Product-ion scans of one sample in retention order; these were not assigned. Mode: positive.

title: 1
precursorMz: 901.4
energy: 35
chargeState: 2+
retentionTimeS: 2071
peaks:
  274.1: 17
  291.6: 9
  343.3: 9
  416.3: 7
  453.8: 31
  587.0: 7
  674.7: 28
  747.1: 9
  845.0: 11
  854.6: 41
  858.0: 10
  877.2: 8
  878.7: 38
  1057.6: 56
  1219.4: 19
  1220.2: 19
  1307.3: 12
  1348.6: 50
  1510.4: 17
  1699.5: 100
  1728.2: 10
  1780.0: 7

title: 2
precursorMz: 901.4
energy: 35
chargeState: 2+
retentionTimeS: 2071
peaks:
  274.1: 22
  292.1: 23
  453.8: 8
  495.2: 6
  529.3: 15
  610.4: 19
  657.2: 8
  674.8: 17
  689.7: 4
  755.7: 45
  820.4: 4
  835.2: 5
  854.5: 55
  948.2: 9
  1057.0: 6
  1057.6: 81
  1216.4: 3
  1219.0: 6
  1219.6: 66
  1348.6: 100
  1378.7: 7
  1510.6: 71

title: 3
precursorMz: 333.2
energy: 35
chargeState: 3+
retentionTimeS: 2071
peaks:
  225.1: 6
  242.1: 14
  263.1: 45
  302.9: 6
  311.8: 9
  312.8: 7
  318.1: 34
  321.3: 16
  321.9: 14
  327.4: 7
  354.4: 7
  357.2: 6
  359.6: 18
  360.4: 6
  368.4: 48
  378.9: 44
  425.7: 32
  434.3: 100
  443.0: 59
  494.4: 36
  495.5: 6
  605.4: 7

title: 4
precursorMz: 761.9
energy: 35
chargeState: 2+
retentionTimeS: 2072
peaks:
  526.3: 10
  535.0: 15
  607.4: 43
  616.2: 37
  657.2: 48
  663.0: 11
  671.8: 34
  680.9: 35
  704.1: 13
  710.7: 14
  715.3: 14
  733.5: 16
  742.8: 9
  743.5: 13
  744.5: 14
  848.5: 59
  866.6: 100
  1069.5: 55
  1213.5: 30
  1231.7: 52
  1245.4: 17
  1390.2: 10

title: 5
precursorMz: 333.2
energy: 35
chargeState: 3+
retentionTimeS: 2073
peaks:
  225.1: 6
  242.2: 14
  263.2: 49
  264.2: 5
  312.0: 8
  318.0: 37
  321.5: 32
  327.4: 12
  351.0: 5
  354.4: 7
  357.2: 5
  359.6: 10
  368.4: 52
  378.8: 36
  379.4: 11
  425.9: 33
  434.2: 100
  434.9: 22
  443.0: 74
  494.4: 38
  495.4: 9
  605.5: 6

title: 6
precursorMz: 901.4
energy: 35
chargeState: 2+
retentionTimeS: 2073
peaks:
  274.1: 13
  292.1: 18
  453.9: 10
  529.3: 16
  610.1: 9
  657.3: 15
  674.8: 9
  747.0: 16
  755.6: 40
  756.3: 25
  854.5: 43
  855.5: 31
  948.2: 11
  1057.6: 100
  1058.6: 42
  1219.6: 72
  1220.6: 24
  1348.5: 83
  1349.6: 63
  1510.6: 31
  1511.6: 40
  1800.7: 11

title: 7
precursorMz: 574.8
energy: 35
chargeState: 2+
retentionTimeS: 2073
peaks:
  231.2: 2
  266.2: 2
  454.3: 3
  460.0: 12
  495.5: 8
  500.7: 9
  509.6: 100
  547.4: 4
  557.4: 4
  564.5: 16
  565.7: 10
  566.4: 8
  585.4: 7
  789.5: 3
  883.5: 4
  918.6: 6

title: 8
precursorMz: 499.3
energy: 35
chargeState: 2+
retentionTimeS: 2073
peaks:
  225.1: 8
  242.2: 9
  263.1: 37
  327.2: 7
  357.2: 4
  425.8: 18
  434.1: 17
  442.9: 8
  443.5: 5
  476.6: 7
  482.0: 39
  490.6: 21
  591.6: 8
  598.4: 6
  641.5: 4
  717.4: 4
  718.5: 5
  735.5: 100
  736.6: 32
  738.3: 7
  756.5: 85
  757.6: 33

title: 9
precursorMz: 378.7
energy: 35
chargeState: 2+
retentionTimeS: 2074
peaks:
  226.2: 3
  263.2: 35
  264.1: 4
  305.2: 8
  305.9: 3
  312.8: 3
  321.2: 12
  321.9: 3
  356.0: 12
  361.3: 5
  370.0: 100
  370.8: 8
  449.5: 3
  476.4: 5
  477.3: 4
  494.4: 63
  495.3: 12
  513.4: 10
  514.4: 3
  609.5: 3

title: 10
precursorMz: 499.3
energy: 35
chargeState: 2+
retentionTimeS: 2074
peaks:
  225.2: 7
  242.1: 13
  263.1: 36
  264.2: 5
  327.1: 8
  378.8: 5
  382.2: 6
  426.0: 23
  434.2: 11
  443.0: 13
  476.5: 5
  481.9: 39
  482.5: 12
  490.6: 21
  580.4: 5
  598.5: 7
  641.4: 7
  717.6: 6
  735.5: 100
  736.6: 31
  756.4: 92
  757.5: 32

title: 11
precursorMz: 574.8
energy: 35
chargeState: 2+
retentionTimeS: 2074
peaks:
  231.2: 2
  355.3: 4
  454.3: 6
  459.8: 18
  460.5: 5
  495.4: 13
  500.6: 12
  501.6: 3
  509.4: 100
  510.0: 42
  547.5: 7
  557.4: 5
  564.4: 30
  565.8: 16
  566.5: 11
  585.4: 9
  586.4: 3
  624.4: 3
  789.5: 3
  883.5: 7
  918.7: 6
  919.8: 3

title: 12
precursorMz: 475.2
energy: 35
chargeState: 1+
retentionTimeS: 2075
peaks:
  197.1: 3
  215.1: 2
  243.1: 7
  245.0: 8
  298.2: 8
  316.2: 14
  326.2: 13
  327.1: 9
  328.2: 4
  329.1: 2
  344.1: 100
  358.2: 13
  362.1: 4
  376.2: 15
  411.2: 23
  429.3: 6
  439.2: 18
  457.2: 35
  465.9: 2

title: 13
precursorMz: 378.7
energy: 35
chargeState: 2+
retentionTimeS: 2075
peaks:
  226.2: 3
  244.3: 2
  263.1: 38
  264.3: 4
  305.3: 8
  312.7: 2
  321.2: 9
  321.9: 3
  356.1: 10
  360.7: 2
  361.4: 3
  370.0: 100
  370.8: 9
  449.4: 3
  466.4: 3
  476.3: 5
  477.3: 4
  494.4: 60
  495.3: 12
  513.3: 10
  514.4: 3
  609.5: 3

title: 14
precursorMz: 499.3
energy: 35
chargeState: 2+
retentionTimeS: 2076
peaks:
  225.1: 6
  242.1: 18
  263.1: 35
  264.1: 5
  327.1: 8
  379.2: 9
  416.9: 6
  426.1: 13
  434.1: 14
  442.7: 8
  476.3: 6
  482.0: 45
  485.4: 6
  490.6: 23
  591.5: 6
  641.5: 6
  717.3: 5
  735.5: 92
  736.5: 30
  738.5: 5
  756.5: 100
  757.6: 32

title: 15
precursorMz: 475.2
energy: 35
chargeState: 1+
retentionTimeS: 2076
peaks:
  197.1: 3
  215.2: 3
  243.2: 6
  245.2: 10
  261.1: 4
  262.1: 4
  298.2: 5
  300.1: 3
  316.3: 18
  326.1: 18
  327.2: 8
  328.1: 7
  343.6: 5
  344.2: 100
  358.1: 12
  362.3: 5
  376.2: 20
  393.3: 3
  411.2: 33
  429.2: 6
  439.3: 23
  457.2: 46

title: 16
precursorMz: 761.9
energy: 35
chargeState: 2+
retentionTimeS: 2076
peaks:
  274.1: 7
  292.0: 5
  410.8: 9
  495.2: 9
  526.3: 31
  534.6: 10
  607.3: 100
  616.3: 15
  648.4: 6
  657.3: 18
  662.1: 6
  671.8: 60
  743.7: 6
  750.6: 5
  848.6: 19
  866.6: 59
  1051.6: 6
  1069.4: 27
  1144.7: 5
  1213.7: 11
  1231.3: 15
  1231.9: 10

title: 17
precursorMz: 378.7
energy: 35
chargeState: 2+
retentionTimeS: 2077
peaks:
  226.2: 3
  244.2: 2
  251.1: 2
  263.2: 35
  264.3: 3
  305.2: 8
  321.3: 11
  355.9: 11
  361.4: 6
  370.0: 100
  370.8: 7
  400.3: 2
  449.5: 2
  466.3: 4
  476.4: 8
  477.5: 3
  494.3: 57
  495.4: 12
  513.2: 10
  514.4: 3
  609.5: 3

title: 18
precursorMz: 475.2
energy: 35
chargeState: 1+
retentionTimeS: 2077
peaks:
  229.2: 2
  243.1: 5
  245.1: 8
  261.2: 2
  298.1: 5
  299.1: 2
  316.2: 15
  326.1: 15
  327.1: 8
  328.0: 6
  329.2: 2
  344.1: 100
  358.1: 11
  362.2: 4
  376.1: 17
  411.3: 27
  429.4: 3
  439.2: 19
  456.4: 2
  457.2: 34
  465.4: 3

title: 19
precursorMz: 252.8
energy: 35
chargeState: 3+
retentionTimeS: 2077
peaks:
  237.5: 100
  238.5: 2
  246.9: 5
  296.4: 2
  305.3: 3
  321.4: 3

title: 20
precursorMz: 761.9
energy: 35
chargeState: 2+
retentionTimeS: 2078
peaks:
  274.0: 20
  495.4: 13
  518.5: 9
  535.0: 18
  535.7: 8
  571.3: 16
  587.4: 18
  607.4: 68
  622.5: 19
  657.1: 8
  672.0: 37
  680.6: 14
  743.5: 11
  813.5: 8
  848.4: 16
  866.5: 100
  1051.4: 9
  1069.5: 43
  1213.6: 15
  1231.6: 33
  1407.4: 10
  1523.5: 8

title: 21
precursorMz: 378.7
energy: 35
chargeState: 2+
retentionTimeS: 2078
peaks:
  226.1: 3
  263.2: 31
  264.3: 5
  296.3: 2
  305.3: 9
  305.9: 2
  321.4: 13
  356.0: 8
  361.2: 2
  370.0: 100
  370.9: 13
  476.3: 5
  477.4: 4
  494.4: 51
  495.4: 13
  513.3: 8
  514.4: 3
  609.4: 3

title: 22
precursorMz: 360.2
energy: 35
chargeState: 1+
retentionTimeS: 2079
peaks:
  118.0: 6
  187.1: 5
  212.0: 5
  225.1: 3
  229.2: 15
  243.1: 22
  247.1: 100
  271.3: 4
  300.2: 5
  301.3: 3
  324.1: 4
  341.5: 4
  342.1: 62
  343.2: 3

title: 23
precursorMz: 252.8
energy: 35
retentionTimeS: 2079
peaks:
  237.5: 100
  238.6: 2
  246.9: 4

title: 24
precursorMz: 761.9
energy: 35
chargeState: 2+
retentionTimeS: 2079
peaks:
  274.1: 11
  292.2: 8
  366.4: 4
  495.3: 8
  526.4: 12
  535.3: 14
  607.3: 41
  607.9: 4
  616.1: 19
  657.3: 22
  671.8: 21
  672.5: 7
  680.8: 33
  683.6: 3
  709.5: 3
  848.4: 19
  866.6: 100
  1051.6: 6
  1069.4: 58
  1213.5: 9
  1231.6: 72
  1407.6: 10

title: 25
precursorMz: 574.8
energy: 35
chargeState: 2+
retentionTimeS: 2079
peaks:
  451.2: 4
  454.2: 5
  459.9: 10
  460.5: 3
  492.2: 2
  495.5: 13
  500.8: 9
  501.5: 3
  509.6: 100
  547.4: 3
  557.3: 6
  564.4: 21
  565.3: 3
  565.9: 14
  566.5: 9
  585.4: 7
  755.4: 2
  756.6: 7
  789.4: 4
  883.5: 5
  884.6: 2
  918.7: 7

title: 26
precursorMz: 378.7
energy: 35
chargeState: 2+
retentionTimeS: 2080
peaks:
  226.2: 3
  263.1: 30
  264.2: 4
  305.4: 6
  312.8: 2
  321.4: 10
  356.0: 7
  356.9: 2
  361.1: 2
  370.1: 100
  476.3: 6
  477.3: 3
  494.3: 50
  495.3: 10
  513.3: 6
  514.3: 3
  609.4: 3

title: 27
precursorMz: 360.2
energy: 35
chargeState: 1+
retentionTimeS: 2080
peaks:
  118.0: 3
  187.1: 5
  212.1: 5
  225.1: 3
  229.2: 19
  243.0: 14
  247.1: 100
  271.3: 6
  300.2: 5
  301.3: 3
  323.9: 3
  325.5: 4
  342.1: 47
  343.2: 2

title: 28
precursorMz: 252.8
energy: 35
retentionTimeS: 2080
peaks:
  237.5: 100
  246.9: 5

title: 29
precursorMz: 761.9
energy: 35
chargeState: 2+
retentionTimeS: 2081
peaks:
  274.1: 19
  292.0: 18
  495.1: 16
  526.4: 28
  535.3: 24
  607.1: 45
  608.0: 11
  616.3: 26
  657.3: 40
  671.8: 49
  680.9: 68
  683.3: 5
  730.1: 6
  744.5: 7
  848.5: 23
  866.6: 100
  867.7: 12
  1069.5: 80
  1213.4: 7
  1231.5: 97
  1232.6: 14
  1407.4: 9

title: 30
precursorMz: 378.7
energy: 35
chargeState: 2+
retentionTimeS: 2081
peaks:
  226.2: 3
  263.1: 36
  264.2: 7
  296.4: 2
  305.4: 10
  312.8: 3
  321.4: 16
  347.0: 2
  356.0: 11
  357.2: 2
  361.1: 3
  370.0: 100
  370.9: 20
  449.3: 2
  466.4: 2
  476.4: 6
  477.4: 4
  494.4: 54
  495.4: 15
  513.3: 9
  514.4: 3
  609.4: 3

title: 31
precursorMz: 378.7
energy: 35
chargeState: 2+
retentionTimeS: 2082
peaks:
  226.2: 4
  244.1: 2
  263.1: 35
  264.2: 5
  305.3: 9
  312.8: 2
  321.4: 15
  355.9: 10
  361.2: 4
  370.0: 100
  370.9: 9
  466.3: 2
  476.3: 6
  477.4: 5
  494.4: 54
  495.4: 13
  513.3: 9
  514.3: 3
  609.4: 4

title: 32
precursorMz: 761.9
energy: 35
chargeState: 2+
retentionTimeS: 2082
peaks:
  274.2: 7
  292.1: 6
  495.2: 9
  526.3: 19
  535.3: 23
  607.4: 32
  615.6: 6
  616.3: 17
  657.2: 28
  671.8: 28
  680.7: 29
  681.9: 5
  704.2: 3
  848.6: 12
  866.5: 100
  913.3: 3
  1051.5: 5
  1069.5: 44
  1213.5: 10
  1231.6: 67
  1245.5: 4
  1407.7: 8

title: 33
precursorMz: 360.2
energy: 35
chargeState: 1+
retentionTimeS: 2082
peaks:
  118.0: 3
  187.0: 3
  212.1: 6
  229.1: 19
  243.2: 13
  247.1: 100
  271.3: 6
  300.3: 6
  301.3: 3
  324.1: 3
  325.4: 3
  342.1: 38
  343.2: 4

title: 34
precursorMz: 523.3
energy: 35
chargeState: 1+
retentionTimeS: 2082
peaks:
  263.1: 100
  319.0: 4
  373.0: 2
  376.3: 7
  378.9: 2
  391.7: 4
  431.7: 4
  479.4: 5
  495.3: 2
  502.5: 9
  505.1: 4
  515.3: 3

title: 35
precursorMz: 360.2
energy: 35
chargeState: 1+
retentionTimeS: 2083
peaks:
  187.1: 4
  212.1: 5
  229.1: 17
  242.2: 2
  243.2: 6
  247.2: 100
  271.2: 6
  300.2: 4
  301.2: 4
  324.2: 3
  325.3: 4
  342.1: 24
  343.2: 3

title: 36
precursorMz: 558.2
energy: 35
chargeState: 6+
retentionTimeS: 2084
peaks:
  406.0: 57
  499.1: 37
  501.6: 18
  504.7: 27
  508.2: 26
  540.1: 19
  550.6: 25
  624.0: 32
  626.1: 19
  630.5: 93
  634.8: 62
  635.4: 25
  640.8: 16
  643.8: 23
  644.5: 100
  646.4: 22
  755.1: 21
  803.4: 28
  810.6: 26
  1920.1: 38
  1961.4: 21
  1995.4: 75

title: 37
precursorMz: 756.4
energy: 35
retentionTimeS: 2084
peaks:
  274.1: 2
  292.0: 3
  336.2: 3
  339.4: 3
  364.4: 12
  379.3: 5
  381.3: 2
  382.3: 12
  397.4: 8
  400.3: 7
  449.4: 18
  466.4: 9
  476.3: 7
  477.5: 10
  494.4: 100
  513.3: 3
  591.5: 3
  610.2: 3
  641.4: 18
  674.7: 5
  738.4: 12
  739.5: 10

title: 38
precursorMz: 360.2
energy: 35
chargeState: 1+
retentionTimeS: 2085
peaks:
  187.2: 5
  212.1: 4
  229.2: 18
  242.5: 2
  243.2: 6
  247.2: 100
  271.3: 6
  300.3: 3
  301.2: 3
  325.3: 3
  342.1: 20
  343.2: 2

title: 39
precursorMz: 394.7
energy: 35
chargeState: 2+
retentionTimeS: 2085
peaks:
  132.0: 4
  243.2: 6
  261.2: 6
  294.3: 3
  329.2: 6
  362.8: 2
  371.8: 12
  376.2: 2
  376.8: 7
  385.7: 41
  528.5: 25
  657.4: 100

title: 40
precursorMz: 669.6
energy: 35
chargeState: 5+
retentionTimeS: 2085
peaks:
  406.1: 24
  630.2: 37
  630.8: 41
  634.7: 80
  635.4: 18
  779.9: 22
  800.5: 11
  802.9: 23
  803.9: 11
  805.3: 100
  808.1: 18
  810.6: 43
  811.5: 17
  840.1: 16
  840.8: 9
  845.9: 38
  846.7: 11
  1954.4: 11
  1959.9: 22
  1978.9: 34
  1980.7: 22
  1998.7: 10

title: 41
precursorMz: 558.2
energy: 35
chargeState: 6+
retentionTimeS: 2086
peaks:
  405.9: 42
  499.2: 21
  501.2: 13
  502.5: 21
  504.6: 15
  508.0: 16
  524.1: 17
  550.4: 21
  623.9: 19
  630.6: 48
  634.9: 50
  640.9: 13
  643.9: 16
  644.5: 77
  646.4: 22
  713.5: 13
  755.1: 18
  803.2: 19
  810.5: 15
  1960.0: 12
  1966.8: 23
  1979.2: 100

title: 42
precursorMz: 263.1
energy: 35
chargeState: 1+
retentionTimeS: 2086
peaks:
  103.9: 56
  105.0: 32
  116.0: 13
  117.1: 9
  121.1: 3
  125.8: 3
  131.7: 6
  166.1: 49
  167.0: 62
  177.1: 4
  186.2: 7
  187.9: 4
  215.2: 2
  216.2: 10
  217.1: 46
  218.1: 100
  221.1: 3
  232.1: 10
  235.7: 3
  245.2: 6
  246.1: 56
  247.1: 11

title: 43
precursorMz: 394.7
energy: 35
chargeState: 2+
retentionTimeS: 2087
peaks:
  132.0: 4
  243.1: 7
  261.1: 7
  294.2: 3
  329.3: 4
  371.7: 10
  376.7: 7
  385.7: 49
  528.4: 24
  639.4: 2
  657.4: 100

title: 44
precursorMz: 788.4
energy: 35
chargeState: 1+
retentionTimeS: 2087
peaks:
  241.2: 2
  269.0: 5
  286.0: 3
  371.5: 2
  399.5: 2
  500.5: 8
  511.4: 7
  528.3: 31
  546.3: 3
  616.3: 3
  629.5: 7
  640.4: 9
  657.4: 39
  658.5: 11
  675.4: 67
  752.0: 5
  753.6: 4
  755.5: 4
  770.5: 14
  771.6: 100
  772.6: 5

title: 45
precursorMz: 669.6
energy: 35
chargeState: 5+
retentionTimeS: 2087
peaks:
  577.4: 7
  630.5: 37
  634.8: 31
  780.0: 8
  803.1: 19
  805.2: 46
  810.6: 24
  845.9: 17
  1883.5: 29
  1924.5: 15
  1925.2: 35
  1927.2: 12
  1934.1: 7
  1952.2: 17
  1970.8: 18
  1972.3: 13
  1976.2: 35
  1980.5: 23
  1981.3: 7
  1992.4: 100
  1994.6: 57
  1999.1: 27

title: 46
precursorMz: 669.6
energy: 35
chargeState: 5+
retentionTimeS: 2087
peaks:
  406.0: 29
  630.4: 60
  635.0: 86
  800.7: 17
  803.1: 34
  804.9: 45
  805.6: 77
  810.6: 50
  811.6: 18
  840.1: 18
  845.9: 46
  1777.3: 14
  1893.5: 40
  1903.2: 18
  1922.6: 40
  1944.1: 100
  1979.1: 23
  1980.4: 16
  1981.7: 14
  1992.3: 35
  1994.0: 15
  1998.2: 15

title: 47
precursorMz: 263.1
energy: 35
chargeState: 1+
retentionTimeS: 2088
peaks:
  104.0: 99
  116.1: 23
  119.9: 7
  132.1: 6
  165.1: 3
  166.1: 97
  186.8: 3
  198.3: 3
  201.2: 2
  215.1: 14
  217.1: 100
  234.8: 2
  245.0: 44
  246.1: 19
  247.9: 6

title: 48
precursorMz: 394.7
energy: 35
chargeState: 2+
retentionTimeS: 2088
peaks:
  132.0: 6
  243.1: 5
  261.2: 5
  329.2: 4
  371.6: 7
  376.7: 7
  385.8: 41
  528.4: 20
  657.4: 100

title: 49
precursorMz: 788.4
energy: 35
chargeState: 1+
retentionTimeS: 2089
peaks:
  241.2: 3
  269.2: 5
  399.3: 6
  483.3: 3
  500.3: 4
  511.3: 17
  528.4: 33
  546.5: 4
  612.4: 4
  629.7: 6
  639.8: 3
  640.6: 14
  657.5: 52
  658.5: 21
  674.2: 2
  675.5: 90
  676.4: 3
  729.5: 2
  752.8: 3
  770.9: 34
  771.6: 100
  772.7: 4

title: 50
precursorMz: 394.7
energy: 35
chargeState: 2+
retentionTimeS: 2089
peaks:
  132.1: 6
  243.1: 6
  261.2: 6
  329.3: 4
  371.8: 14
  376.7: 4
  385.7: 50
  386.4: 6
  528.4: 25
  529.5: 4
  657.4: 100
  658.5: 21

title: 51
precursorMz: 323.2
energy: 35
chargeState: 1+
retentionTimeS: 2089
peaks:
  112.9: 5
  114.0: 2
  115.0: 6
  150.1: 14
  156.9: 2
  158.0: 6
  165.9: 2
  175.1: 41
  245.1: 5
  260.2: 3
  263.1: 100
  264.2: 50
  277.2: 4
  288.1: 15
  289.2: 19
  305.2: 39
  306.2: 25

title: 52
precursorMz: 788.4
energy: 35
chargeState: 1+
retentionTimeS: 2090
peaks:
  286.2: 3
  382.3: 2
  399.5: 3
  500.5: 5
  511.3: 11
  528.4: 29
  546.5: 3
  612.5: 2
  629.5: 12
  640.6: 11
  657.4: 38
  658.5: 16
  675.5: 74
  729.4: 3
  753.5: 3
  770.7: 21
  771.6: 100
  772.6: 3

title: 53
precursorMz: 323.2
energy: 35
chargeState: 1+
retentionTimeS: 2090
peaks:
  113.0: 3
  115.0: 7
  132.9: 2
  150.0: 15
  157.2: 3
  158.1: 7
  166.2: 2
  175.1: 43
  245.1: 7
  263.1: 100
  264.2: 53
  277.3: 5
  281.3: 3
  288.2: 13
  289.2: 24
  305.2: 43
  306.2: 22

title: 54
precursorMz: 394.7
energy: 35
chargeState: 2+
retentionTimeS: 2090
peaks:
  132.0: 6
  243.1: 5
  261.1: 7
  329.2: 4
  363.0: 3
  371.9: 15
  376.8: 6
  377.4: 3
  385.8: 59
  528.4: 29
  529.5: 6
  657.4: 100
  658.5: 33

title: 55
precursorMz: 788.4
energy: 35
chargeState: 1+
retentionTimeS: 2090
peaks:
  269.2: 3
  286.2: 2
  399.5: 5
  483.5: 3
  500.5: 5
  511.5: 12
  512.5: 3
  528.4: 38
  529.4: 11
  629.6: 9
  630.5: 3
  640.4: 12
  641.5: 4
  643.4: 4
  657.4: 46
  658.4: 32
  659.5: 8
  675.4: 88
  676.5: 33
  770.6: 21
  771.5: 100
  772.5: 58

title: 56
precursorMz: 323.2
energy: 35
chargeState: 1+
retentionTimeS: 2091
peaks:
  113.0: 3
  114.0: 3
  114.9: 9
  150.1: 15
  158.0: 7
  166.0: 3
  175.1: 42
  245.2: 4
  260.3: 3
  263.2: 100
  264.1: 57
  277.1: 3
  288.2: 12
  289.2: 17
  305.2: 37
  306.1: 32

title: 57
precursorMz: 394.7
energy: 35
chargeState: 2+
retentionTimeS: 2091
peaks:
  132.1: 5
  243.2: 5
  261.2: 6
  329.2: 4
  371.7: 8
  372.3: 4
  377.0: 7
  385.8: 53
  528.3: 22
  529.4: 3
  657.5: 100
  658.5: 21

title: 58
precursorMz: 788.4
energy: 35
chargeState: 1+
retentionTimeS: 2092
peaks:
  269.2: 3
  371.3: 3
  399.3: 5
  500.4: 6
  511.4: 8
  512.5: 3
  528.4: 36
  529.4: 9
  612.4: 3
  629.5: 11
  630.4: 3
  640.4: 8
  641.4: 5
  657.5: 42
  658.4: 31
  659.5: 6
  675.4: 69
  676.5: 29
  753.5: 3
  770.5: 17
  771.5: 100
  772.5: 43

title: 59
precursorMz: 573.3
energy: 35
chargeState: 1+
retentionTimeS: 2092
peaks:
  197.2: 3
  248.1: 2
  302.0: 12
  371.2: 5
  399.2: 4
  413.3: 3
  414.3: 2
  417.3: 4
  427.2: 3
  430.4: 8
  441.4: 20
  442.1: 3
  458.4: 33
  459.5: 16
  476.4: 87
  477.5: 5
  482.9: 3
  512.2: 8
  534.6: 2
  555.6: 14
  556.4: 100
  557.5: 15

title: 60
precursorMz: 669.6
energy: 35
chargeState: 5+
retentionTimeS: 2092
peaks:
  405.8: 24
  623.6: 15
  630.4: 80
  634.8: 76
  644.5: 15
  654.6: 14
  780.2: 18
  803.1: 27
  805.1: 100
  808.0: 15
  810.5: 51
  811.5: 23
  846.0: 40
  846.9: 13
  1925.1: 33
  1935.9: 16
  1957.4: 35
  1959.1: 17
  1969.1: 17
  1974.5: 26
  1987.4: 20
  1999.1: 28

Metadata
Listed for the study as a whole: food metagenome, blank sample
Instrument: LTQ-FT (Thermo Fisher Scientific)
Sample: organism: food metagenome; food: Cheese (Parmesan)
Title: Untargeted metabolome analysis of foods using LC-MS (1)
